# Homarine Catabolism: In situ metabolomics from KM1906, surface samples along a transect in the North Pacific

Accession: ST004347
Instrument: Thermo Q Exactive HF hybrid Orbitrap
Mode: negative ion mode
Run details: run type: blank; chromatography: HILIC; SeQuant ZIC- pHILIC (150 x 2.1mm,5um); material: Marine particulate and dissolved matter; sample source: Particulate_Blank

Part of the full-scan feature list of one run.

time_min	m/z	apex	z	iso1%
12.34	75.993	8.7e5	-	-
12.36	107.035	5.0e5	-	-
12.37	135.944	8.5e5	1	4
12.40	61.987	1.7e6	-	-
12.45	96.976	4.6e5	-	-
12.48	83.024	4.7e5	-	-
12.51	353.149	2.8e6	-	-
12.52	352.146	3.9e5	-	-
12.55	95.979	7.0e5	-	-
12.57	121.043	3.2e6	1	5
12.58	75.993	9.9e5	-	-
12.58	106.040	9.7e5	-	-
12.64	96.976	5.0e5	-	-
12.72	134.960	6.2e5	-	-
12.72	80.964	5.6e5	-	-
12.76	106.040	1.2e6	-	-
12.78	61.987	1.8e6	-	-
12.78	134.981	7.0e5	-	-
12.79	75.993	9.2e5	-	-
12.84	135.944	9.1e5	-	-
12.95	214.080	4.2e5	-	-
12.95	107.035	4.0e5	-	-
12.99	75.993	8.8e5	1	8
13.10	165.018	9.4e5	1	12
13.11	75.993	1.0e6	-	-
13.14	133.984	6.4e5	1	7
13.23	61.987	1.6e6	-	-
13.25	75.993	9.7e5	-	-
13.32	75.993	9.5e5	-	-
13.43	133.984	6.0e5	-	-
13.46	61.987	1.8e6	-	-
13.47	106.040	3.5e6	1	5
13.47	132.056	6.0e5	-	-
13.47	145.051	4.6e5	-	-
13.49	95.979	6.8e5	-	-
13.50	214.081	3.9e5	1	14
13.52	75.993	1.0e6	-	-
13.55	134.960	6.7e5	-	-
13.56	134.981	7.8e5	-	-
13.58	133.984	7.1e5	-	-
13.64	76.990	1.2e6	-	-
13.64	75.993	1.1e6	-	-
13.65	107.035	1.0e6	-	-
13.65	109.040	9.4e5	-	-
13.65	83.024	8.4e5	-	-
13.65	91.029	5.5e5	-	-
13.65	145.051	5.2e5	-	-
13.65	65.013	4.1e5	-	-
13.73	106.040	1.3e6	-	-
13.76	61.987	1.6e6	-	-
13.81	75.993	9.8e5	-	-
13.82	145.051	4.0e5	-	-
13.84	95.979	7.5e5	-	-
13.84	134.981	7.0e5	-	-
13.85	61.987	1.7e6	-	-
13.91	200.986	8.2e5	-	-
13.93	171.991	2.1e6	-	-
13.94	62.996	6.0e6	1	2
13.96	255.233	6.7e5	1	20
13.96	158.007	5.4e5	-	-
13.96	256.877	4.3e5	-	-
13.97	136.939	1.0e7	1	15
13.97	118.941	1.5e6	-	-
13.99	336.834	5.1e5	-	-
14.00	214.070	4.4e6	-	-
14.03	96.908	2.4e6	-	-
14.03	254.894	1.1e6	-	-
14.03	283.264	5.9e5	-	-
14.05	218.894	1.8e6	-	-
14.05	140.976	1.2e6	-	-
14.06	61.017	4.8e5	-	-
14.08	97.010	1.2e6	-	-
14.08	95.983	7.6e5	-	-
14.09	236.883	1.3e6	-	-
14.09	413.832	8.2e5	-	-
14.09	124.009	5.3e5	-	-
14.10	97.958	1.3e7	-	-
14.10	96.712	1.6e6	-	-
14.12	81.952	9.8e5	-	-
14.12	214.080	4.8e5	-	-
14.13	227.044	1.1e6	-	-
14.13	123.942	5.7e5	-	-
14.13	226.054	5.5e5	-	-
14.15	317.861	1.4e6	-	-
14.15	627.789	7.0e5	-	-
14.15	95.951	6.2e5	-	-
14.16	314.864	4.7e7	1	16
14.16	195.926	6.6e6	-	-
14.16	176.916	3.9e6	-	-
14.16	292.895	3.5e6	-	-
14.16	97.206	2.6e6	-	-
14.16	532.768	2.4e6	1	28
14.16	96.712	2.4e6	-	-
14.16	527.825	9.7e5	-	-
14.16	255.233	7.5e5	-	-
14.18	194.927	3.5e8	1	0
14.18	216.909	4.6e6	-	-
14.18	625.793	1.4e6	-	-
14.18	107.944	1.2e6	-	-
14.18	390.862	8.6e5	-	-
